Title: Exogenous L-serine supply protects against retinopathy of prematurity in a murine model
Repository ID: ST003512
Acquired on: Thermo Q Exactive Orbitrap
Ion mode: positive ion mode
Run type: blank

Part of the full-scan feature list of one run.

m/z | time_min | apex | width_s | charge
188.1150 | 17.39 | 1.1e4 | 12 | -
74.0857 | 17.39 | 1.1e4 | 11 | -
243.2060 | 17.39 | 6.1e3 | 89 | -
375.2229 | 17.41 | 9.2e3 | 10 | -
146.9485 | 17.44 | 8.7e3 | 11 | -
164.0733 | 17.46 | 1.1e4 | 30 | -
192.1589 | 17.46 | 5.9e3 | 62 | -
97.0400 | 17.48 | 6.7e3 | 48 | -
159.1124 | 17.48 | 6.1e3 | 14 | -
247.1079 | 17.51 | 4.3e4 | 168 | -
140.0371 | 17.51 | 6.2e3 | 23 | -
88.0220 | 17.53 | 6.3e3 | 79 | -
356.2898 | 17.55 | 7.2e3 | 29 | -
146.0629 | 17.55 | 6.3e3 | 14 | -
388.3411 | 17.57 | 8.1e3 | 92 | -
161.0957 | 17.57 | 6.5e3 | 268 | -
264.0852 | 17.57 | 6.3e3 | 48 | -
164.1278 | 17.62 | 3.8e4 | 21 | -
106.0527 | 17.62 | 5.8e3 | 12 | -
74.0719 | 17.64 | 3.9e4 | 21 | -
134.1173 | 17.64 | 1.5e4 | 28 | -
240.9896 | 17.64 | 1.2e4 | 196 | -
74.1088 | 17.64 | 1.0e4 | 19 | -
122.0268 | 17.64 | 6.5e3 | 22 | -
374.9986 | 17.64 | 6.0e3 | 38 | -
318.9669 | 17.67 | 6.1e3 | 59 | -
144.9500 | 17.69 | 2.2e4 | 43 | -
74.0853 | 17.71 | 1.2e4 | 84 | -
220.9248 | 17.78 | 4.0e4 | 265 | -
123.0553 | 17.78 | 3.9e4 | 23 | -
198.9428 | 17.78 | 2.4e4 | 208 | -
255.0967 | 17.78 | 2.0e4 | 23 | -
304.2474 | 17.78 | 7.0e3 | 241 | -
439.1413 | 17.78 | 6.8e3 | 55 | -
349.0735 | 17.80 | 3.7e4 | 248 | -
276.9200 | 17.80 | 2.0e4 | 198 | -
134.0809 | 17.80 | 5.9e3 | 32 | -
314.8756 | 17.83 | 8.8e3 | 147 | -
130.0610 | 17.83 | 6.2e3 | 8 | -
391.9595 | 17.85 | 8.7e3 | 195 | -
212.1637 | 17.87 | 6.1e3 | 18 | -
190.0503 | 17.90 | 1.4e4 | 255 | -
204.0137 | 17.90 | 6.7e3 | 55 | -
103.0869 | 17.92 | 8.2e3 | 99 | -
78.3376 | 17.94 | 6.7e3 | 29 | -
81.0704 | 17.94 | 6.7e3 | 37 | -
357.1460 | 18.01 | 5.9e3 | 55 | -
153.0906 | 18.06 | 6.3e3 | 54 | -
122.0713 | 18.08 | 2.2e4 | 54 | -
166.0857 | 18.08 | 6.9e3 | 38 | -
177.1269 | 18.10 | 6.2e3 | 10 | -
125.0377 | 18.10 | 6.0e3 | 33 | -
253.9451 | 18.13 | 1.1e4 | 177 | -
224.1305 | 18.15 | 6.5e3 | 22 | -
78.9847 | 18.15 | 6.4e3 | 15 | -
88.4361 | 18.15 | 5.8e3 | 47 | -
265.1109 | 18.17 | 3.4e4 | 52 | -
144.0474 | 18.17 | 8.7e3 | 56 | -
246.1553 | 18.17 | 8.1e3 | 271 | -
94.0655 | 18.20 | 7.3e3 | 63 | -
98.0603 | 18.20 | 6.5e3 | 30 | -
101.0600 | 18.22 | 7.4e3 | 176 | -
99.0920 | 18.22 | 6.2e3 | 6 | -
138.0739 | 18.24 | 1.5e4 | 19 | -
148.0964 | 18.24 | 7.8e3 | 151 | -
152.1065 | 18.24 | 5.9e3 | 11 | -
78.3377 | 18.29 | 6.7e3 | 32 | -
145.1081 | 18.31 | 1.6e4 | 17 | -
277.9815 | 18.31 | 9.0e3 | 62 | -
144.9502 | 18.33 | 2.3e4 | 25 | -
130.0609 | 18.33 | 6.4e3 | 138 | -
74.0856 | 18.35 | 1.0e4 | 22 | -
146.9482 | 18.35 | 9.3e3 | 22 | -
84.4293 | 18.38 | 7.7e3 | 99 | -
242.1046 | 18.38 | 6.9e3 | 241 | -
115.0867 | 18.38 | 6.6e3 | 99 | -
221.7332 | 18.38 | 6.2e3 | 70 | -
359.0246 | 18.40 | 1.3e4 | 203 | -
368.8820 | 18.40 | 6.5e3 | 63 | -
145.0139 | 18.42 | 2.2e4 | 26 | -
218.9836 | 18.42 | 9.3e3 | 172 | -
265.0338 | 18.42 | 7.5e3 | 173 | -
451.1182 | 18.42 | 6.6e3 | 6 | -
286.0408 | 18.42 | 6.2e3 | 40 | -
152.0913 | 18.45 | 3.8e4 | 136 | -
158.9216 | 18.45 | 7.5e3 | 95 | -
114.1108 | 18.45 | 6.1e3 | 66 | -
146.9474 | 18.47 | 1.0e4 | 187 | -
298.0208 | 18.47 | 8.0e3 | 154 | -
316.9778 | 18.49 | 3.4e4 | 195 | -
104.0877 | 18.49 | 3.2e4 | 8 | -
282.0469 | 18.49 | 2.0e4 | 233 | -
142.9478 | 18.52 | 3.3e4 | 267 | -
225.0975 | 18.52 | 1.8e4 | 486 | -
90.0554 | 18.52 | 8.3e3 | 135 | -
140.0815 | 18.52 | 6.1e3 | 48 | -
138.0547 | 18.52 | 5.8e3 | 72 | -
99.0807 | 18.54 | 6.1e3 | 10 | -
145.0130 | 18.56 | 2.2e4 | 22 | -
352.9081 | 18.56 | 9.2e3 | 205 | -
84.4293 | 18.56 | 7.1e3 | 77 | -
371.1618 | 18.56 | 6.6e3 | 12 | -
141.0506 | 18.58 | 1.2e4 | 201 | -
255.9740 | 18.58 | 7.8e3 | 160 | -
88.0220 | 18.58 | 6.6e3 | 89 | -
78.3381 | 18.61 | 7.2e3 | 23 | -
439.1412 | 18.61 | 7.0e3 | 85 | -
81.0704 | 18.61 | 6.1e3 | 48 | -
400.8863 | 18.63 | 5.9e3 | 55 | -
126.1025 | 18.70 | 5.6e4 | 44 | -
134.0810 | 18.70 | 6.9e3 | 23 | -
196.9538 | 18.72 | 1.0e4 | 268 | -
192.1590 | 18.72 | 8.3e3 | 16 | -
212.0942 | 18.77 | 1.2e4 | 261 | -
221.1490 | 18.79 | 1.1e4 | 21 | -
98.0603 | 18.79 | 6.6e3 | 58 | -
314.2680 | 18.79 | 6.3e3 | 38 | -
159.0468 | 18.79 | 5.9e3 | 44 | -
78.3379 | 18.81 | 5.8e3 | 16 | -
235.0601 | 18.86 | 3.6e4 | 257 | -
283.0443 | 18.86 | 1.5e4 | 188 | -
282.0511 | 18.86 | 1.2e4 | 180 | -
97.0400 | 18.86 | 7.6e3 | 136 | -
105.0742 | 18.86 | 6.1e3 | 54 | -
109.0762 | 18.88 | 2.8e4 | 49 | -
146.9484 | 18.90 | 9.0e3 | 23 | -
342.8535 | 18.93 | 4.0e4 | 12 | -
364.8356 | 18.93 | 2.2e4 | 12 | -
402.7916 | 18.93 | 8.6e3 | 7 | -
380.8094 | 18.93 | 8.4e3 | 12 | -
386.8174 | 18.93 | 8.3e3 | 10 | -
416.3722 | 18.93 | 6.1e3 | 58 | -
225.1954 | 18.93 | 6.0e3 | 22 | -
358.8273 | 18.95 | 8.8e3 | 11 | -
354.9247 | 18.95 | 5.9e3 | 7 | -
144.9507 | 18.97 | 2.2e4 | 33 | -
299.0189 | 19.00 | 1.1e4 | 137 | -
96.0115 | 19.00 | 9.3e3 | 211 | -
276.1070 | 19.00 | 6.8e3 | 216 | -
132.0766 | 19.00 | 6.6e3 | 49 | -
126.0661 | 19.00 | 6.4e3 | 62 | -
158.9216 | 19.02 | 7.3e3 | 117 | -
318.9378 | 19.02 | 7.1e3 | 131 | -
69.0341 | 19.04 | 7.5e3 | 59 | -
75.0558 | 19.04 | 6.8e3 | 73 | -
175.9715 | 19.04 | 5.9e3 | 69 | -
275.9270 | 19.07 | 1.1e4 | 138 | -
278.9744 | 19.09 | 6.8e3 | 39 | -
246.0269 | 19.09 | 6.7e3 | 26 | -
120.1019 | 19.11 | 1.4e4 | 30 | -
191.0728 | 19.11 | 7.3e3 | 8 | -
104.1268 | 19.11 | 7.1e3 | 23 | -
213.0726 | 19.11 | 6.0e3 | 26 | -
101.0600 | 19.13 | 6.8e3 | 156 | -
241.0047 | 19.13 | 5.9e3 | 8 | -
388.3410 | 19.16 | 8.6e3 | 203 | -
218.8948 | 19.18 | 6.0e3 | 59 | -
184.0599 | 19.20 | 6.6e3 | 125 | -
365.1044 | 19.23 | 9.7e3 | 162 | -
73.0766 | 19.23 | 8.5e3 | 213 | -
124.1120 | 19.23 | 6.4e3 | 54 | -
78.9847 | 19.25 | 7.8e3 | 117 | -
78.3386 | 19.25 | 5.9e3 | 15 | -
264.0365 | 19.27 | 1.1e4 | 144 | -
294.9717 | 19.29 | 1.0e4 | 194 | -
166.0858 | 19.29 | 7.2e3 | 174 | -
112.0758 | 19.29 | 6.2e3 | 87 | -
204.0137 | 19.32 | 6.2e3 | 76 | -
145.0139 | 19.36 | 2.3e4 | 52 | -
86.0827 | 19.36 | 2.3e4 | 10 | -
236.8986 | 19.36 | 1.6e4 | 215 | -
396.9150 | 19.36 | 1.1e4 | 164 | -
74.0857 | 19.36 | 1.0e4 | 10 | -
89.0714 | 19.36 | 6.8e3 | 65 | -
292.1203 | 19.39 | 7.3e3 | 8 | -
84.4296 | 19.39 | 6.8e3 | 23 | -
341.0142 | 19.39 | 6.2e3 | 50 | -
151.0113 | 19.41 | 7.8e3 | 343 | -
144.9499 | 19.43 | 2.3e4 | 52 | -
714.8900 | 19.43 | 7.6e3 | 16 | -
204.0431 | 19.43 | 5.9e3 | 12 | -
93.0406 | 19.43 | 5.8e3 | 100 | -
264.0403 | 19.46 | 7.4e3 | 209 | -
313.2839 | 19.48 | 5.8e3 | 17 | -
220.9902 | 19.50 | 1.5e4 | 216 | -
242.9066 | 19.50 | 5.9e3 | 21 | -
134.1173 | 19.52 | 5.9e3 | 34 | -
86.1111 | 19.55 | 2.7e4 | 21 | -
241.0308 | 19.55 | 1.0e4 | 217 | -
205.1540 | 19.59 | 1.9e4 | 39 | -
714.6404 | 19.59 | 1.0e4 | 30 | -
299.9634 | 19.59 | 8.3e3 | 205 | -
87.0939 | 19.59 | 7.0e3 | 66 | -
714.8081 | 19.59 | 5.9e3 | 18 | -
116.0819 | 19.62 | 3.5e4 | 25 | -
204.1530 | 19.62 | 1.8e4 | 21 | -
135.1014 | 19.62 | 6.3e3 | 26 | -
142.0861 | 19.62 | 6.3e3 | 11 | -
140.0815 | 19.66 | 6.0e3 | 54 | -
136.9495 | 19.66 | 5.9e3 | 15 | -
313.2841 | 19.66 | 5.8e3 | 19 | -
133.0969 | 19.68 | 6.8e3 | 32 | -
86.0828 | 19.73 | 1.8e4 | 7 | -
208.9902 | 19.73 | 9.2e3 | 252 | -
200.0731 | 19.73 | 6.0e3 | 133 | -
124.1120 | 19.73 | 5.8e3 | 19 | -
105.9536 | 19.75 | 3.7e4 | 104 | -
145.0129 | 19.75 | 2.1e4 | 21 | -
126.0661 | 19.75 | 5.8e3 | 36 | -
304.2473 | 19.78 | 6.0e3 | 88 | -
714.7238 | 19.82 | 9.6e3 | 10 | -
145.1332 | 19.82 | 6.6e3 | 196 | -
161.0916 | 19.82 | 6.1e3 | 34 | -
110.0602 | 19.84 | 6.2e3 | 50 | -
240.0002 | 19.89 | 3.2e4 | 253 | -
145.0133 | 19.89 | 2.1e4 | 19 | -
277.0886 | 19.89 | 2.1e4 | 249 | -
86.1115 | 19.89 | 2.1e4 | 14 | -
332.9516 | 19.89 | 1.8e4 | 187 | -
74.1086 | 19.89 | 1.2e4 | 52 | -
187.1435 | 19.89 | 6.7e3 | 116 | -
219.8985 | 19.89 | 6.4e3 | 11 | -
138.0546 | 19.89 | 6.1e3 | 45 | -
659.6701 | 19.89 | 6.0e3 | 11 | -
240.9974 | 19.91 | 2.3e4 | 208 | -
274.9308 | 19.91 | 1.2e4 | 202 | -
78.3379 | 19.91 | 6.8e3 | 77 | -
169.1330 | 19.94 | 7.1e3 | 244 | -
314.8757 | 19.94 | 6.5e3 | 47 | -
288.2021 | 19.94 | 6.5e3 | 47 | -
290.9048 | 19.96 | 8.4e3 | 212 | -
340.8649 | 19.96 | 7.2e3 | 44 | -
240.0710 | 19.96 | 6.6e3 | 127 | -
164.0664 | 19.98 | 8.4e3 | 291 | -
400.8864 | 19.98 | 6.9e3 | 33 | -
353.9351 | 19.98 | 6.4e3 | 62 | -
341.0141 | 19.98 | 6.2e3 | 15 | -
131.1177 | 19.98 | 5.8e3 | 33 | -
258.9749 | 20.00 | 5.8e3 | 44 | -
256.9720 | 20.03 | 6.9e3 | 182 | -
105.9536 | 20.05 | 3.5e4 | 22 | -
144.9504 | 20.05 | 2.2e4 | 22 | -
86.0825 | 20.05 | 1.9e4 | 21 | -
365.0475 | 20.05 | 1.8e4 | 202 | -
368.8820 | 20.05 | 7.9e3 | 107 | -
84.4282 | 20.05 | 6.5e3 | 12 | -
123.0403 | 20.07 | 2.9e4 | 294 | -
134.1173 | 20.07 | 7.1e3 | 45 | -
279.0109 | 20.10 | 2.8e4 | 220 | -
314.2680 | 20.10 | 6.1e3 | 62 | -
216.0348 | 20.12 | 1.3e4 | 364 | -
156.1491 | 20.12 | 6.4e3 | 145 | -
134.0810 | 20.17 | 6.4e3 | 15 | -
75.0558 | 20.19 | 7.5e3 | 193 | -
246.0268 | 20.19 | 6.2e3 | 21 | -
76.0762 | 20.21 | 3.2e4 | 37 | -
247.0214 | 20.21 | 6.5e3 | 25 | -
140.0815 | 20.21 | 5.9e3 | 14 | -
74.1085 | 20.23 | 1.3e4 | 76 | -
318.9126 | 20.23 | 8.2e3 | 77 | -
252.9964 | 20.23 | 6.7e3 | 213 | -
86.0828 | 20.26 | 9.5e3 | 11 | -
161.1280 | 20.26 | 6.6e3 | 99 | -
136.1118 | 20.26 | 6.5e3 | 56 | -
217.1065 | 20.30 | 1.0e4 | 58 | -
356.8794 | 20.30 | 9.4e3 | 143 | -
315.2997 | 20.30 | 9.1e3 | 224 | -
81.0704 | 20.30 | 6.9e3 | 78 | -
416.3723 | 20.30 | 6.6e3 | 72 | -
162.8990 | 20.30 | 6.2e3 | 48 | -
293.0624 | 20.33 | 8.5e3 | 182 | -
84.4275 | 20.33 | 7.7e3 | 45 | -
78.3377 | 20.33 | 7.1e3 | 70 | -
88.4359 | 20.33 | 5.9e3 | 65 | -
221.7331 | 20.33 | 5.8e3 | 180 | -
294.8762 | 20.35 | 1.3e4 | 114 | -
126.0661 | 20.35 | 6.3e3 | 76 | -
210.8982 | 20.35 | 6.2e3 | 78 | -
163.0749 | 20.37 | 6.6e3 | 123 | -
179.0633 | 20.37 | 6.6e3 | 7 | -
192.1589 | 20.37 | 6.1e3 | 58 | -
116.0020 | 20.39 | 2.0e4 | 208 | -
178.9025 | 20.42 | 6.3e3 | 79 | -
171.0526 | 20.46 | 6.9e3 | 18 | -
316.2838 | 20.46 | 6.2e3 | 84 | -
235.1686 | 20.49 | 5.9e3 | 32 | -
177.0605 | 20.51 | 1.1e4 | 26 | -
380.9159 | 20.53 | 8.6e3 | 158 | -
217.0528 | 20.53 | 6.5e3 | 15 | -
155.0787 | 20.56 | 3.2e4 | 25 | -
117.0740 | 20.56 | 2.2e4 | 25 | -
145.0140 | 20.56 | 2.0e4 | 19 | -
145.0131 | 20.58 | 2.2e4 | 63 | -
116.0900 | 20.58 | 5.8e3 | 19 | -
105.9536 | 20.60 | 3.1e4 | 44 | -
86.0824 | 20.60 | 7.5e3 | 54 | -
276.1071 | 20.60 | 6.0e3 | 57 | -
267.0083 | 20.60 | 5.8e3 | 22 | -
144.9509 | 20.63 | 2.0e4 | 43 | -
252.9963 | 20.63 | 6.2e3 | 7 | -
87.0445 | 20.65 | 8.6e3 | 88 | -
137.9836 | 20.67 | 1.1e4 | 220 | -
293.1154 | 20.67 | 7.2e3 | 366 | -
98.0604 | 20.67 | 6.1e3 | 43 | -
417.8643 | 20.69 | 1.4e4 | 11 | -
250.0791 | 20.69 | 6.9e3 | 40 | -
132.0766 | 20.69 | 6.6e3 | 52 | -
280.8986 | 20.72 | 7.3e3 | 80 | -
95.0607 | 20.74 | 1.4e4 | 57 | -
274.8930 | 20.74 | 9.8e3 | 68 | -
112.0871 | 20.76 | 2.1e4 | 43 | -
96.9577 | 20.76 | 1.9e4 | 205 | -
279.9019 | 20.79 | 8.0e3 | 91 | -
378.8614 | 20.79 | 7.8e3 | 51 | -
146.9477 | 20.85 | 9.3e3 | 76 | -
242.9720 | 20.88 | 4.3e4 | 140 | -
264.9539 | 20.88 | 2.8e4 | 63 | -
74.0856 | 20.88 | 1.3e4 | 41 | -
78.9847 | 20.88 | 6.5e3 | 82 | -
189.1340 | 20.90 | 3.6e4 | 29 | -
307.0266 | 20.90 | 3.2e4 | 246 | -
186.9114 | 20.90 | 1.4e4 | 52 | -
416.3722 | 20.90 | 6.5e3 | 53 | -
84.4289 | 20.90 | 5.9e3 | 17 | -
230.0492 | 20.92 | 2.2e4 | 215 | -
380.8573 | 20.92 | 6.4e3 | 28 | -
164.9951 | 20.97 | 1.2e4 | 62 | -
129.9567 | 20.97 | 9.0e3 | 46 | -
262.8995 | 20.97 | 6.8e3 | 36 | -
240.0710 | 20.97 | 5.8e3 | 33 | -
240.9175 | 20.99 | 2.7e4 | 57 | -
324.9205 | 20.99 | 1.6e4 | 57 | -
161.0236 | 21.02 | 1.1e4 | 74 | -
264.8884 | 21.02 | 6.9e3 | 48 | -
138.0911 | 21.02 | 6.4e3 | 57 | -
300.8842 | 21.04 | 2.8e4 | 59 | -
338.8690 | 21.04 | 9.0e3 | 105 | -
314.8855 | 21.04 | 6.9e3 | 62 | -
278.9023 | 21.06 | 3.8e4 | 109 | -
112.0758 | 21.06 | 7.9e3 | 84 | -
360.8508 | 21.06 | 6.2e3 | 57 | -
131.1177 | 21.08 | 3.2e4 | 45 | -
140.9588 | 21.08 | 2.1e4 | 68 | -
231.0465 | 21.08 | 1.7e4 | 191 | -
268.8925 | 21.08 | 1.6e4 | 51 | -
251.0312 | 21.08 | 1.1e4 | 66 | -
246.0760 | 21.08 | 7.3e3 | 80 | -
122.0080 | 21.08 | 7.1e3 | 201 | -
308.8850 | 21.08 | 7.0e3 | 40 | -
364.9130 | 21.08 | 6.8e3 | 47 | -
132.0474 | 21.08 | 6.3e3 | 18 | -
218.9358 | 21.11 | 3.4e4 | 84 | -
128.9267 | 21.11 | 9.4e3 | 40 | -
446.8454 | 21.11 | 7.7e3 | 28 | -
280.9101 | 21.11 | 7.3e3 | 54 | -
301.1515 | 21.11 | 6.3e3 | 19 | -
202.9328 | 21.13 | 1.7e4 | 51 | -
322.8661 | 21.13 | 1.5e4 | 54 | -
380.8737 | 21.13 | 1.1e4 | 43 | -
128.9804 | 21.13 | 8.3e3 | 16 | -
304.9464 | 21.13 | 7.9e3 | 41 | -
260.1710 | 21.13 | 7.3e3 | 15 | -
296.9173 | 21.13 | 6.9e3 | 43 | -
139.0499 | 21.13 | 6.7e3 | 143 | -
298.9294 | 21.13 | 6.4e3 | 18 | -
186.9435 | 21.13 | 6.3e3 | 30 | -
321.9119 | 21.13 | 6.2e3 | 28 | -
402.8979 | 21.15 | 9.1e3 | 62 | -
164.9201 | 21.15 | 8.3e3 | 127 | -
304.2473 | 21.15 | 7.6e3 | 104 | -
203.9551 | 21.15 | 6.7e3 | 58 | -
184.0599 | 21.15 | 6.6e3 | 70 | -
213.1591 | 21.15 | 5.9e3 | 10 | -
174.0382 | 21.15 | 5.8e3 | 30 | -
274.9094 | 21.18 | 5.6e4 | 43 | -
340.8812 | 21.18 | 2.3e4 | 43 | -
203.0519 | 21.18 | 1.4e4 | 161 | -
226.9038 | 21.18 | 8.6e3 | 43 | -
231.0652 | 21.18 | 8.4e3 | 149 | -
156.1015 | 21.18 | 5.9e3 | 94 | -
135.1014 | 21.18 | 5.9e3 | 40 | -
168.9456 | 21.20 | 5.1e4 | 50 | -
202.9209 | 21.20 | 3.2e4 | 55 | -
164.9296 | 21.20 | 2.9e4 | 58 | -
162.9286 | 21.20 | 2.2e4 | 66 | -
136.9495 | 21.20 | 1.4e4 | 59 | -
74.0853 | 21.20 | 1.3e4 | 32 | -
242.9066 | 21.20 | 1.2e4 | 65 | -
318.8993 | 21.20 | 8.7e3 | 40 | -
144.0629 | 21.20 | 7.1e3 | 51 | -
89.0795 | 21.20 | 6.6e3 | 12 | -
314.9020 | 21.20 | 5.8e3 | 33 | -
208.9379 | 21.22 | 1.1e4 | 32 | -
258.9160 | 21.22 | 8.0e3 | 98 | -
136.1118 | 21.22 | 6.3e3 | 22 | -
302.8806 | 21.22 | 6.2e3 | 12 | -
74.1087 | 21.25 | 1.3e4 | 14 | -
128.9796 | 21.25 | 9.2e3 | 55 | -
325.1595 | 21.25 | 6.7e3 | 18 | -
181.1178 | 21.27 | 7.1e3 | 50 | -
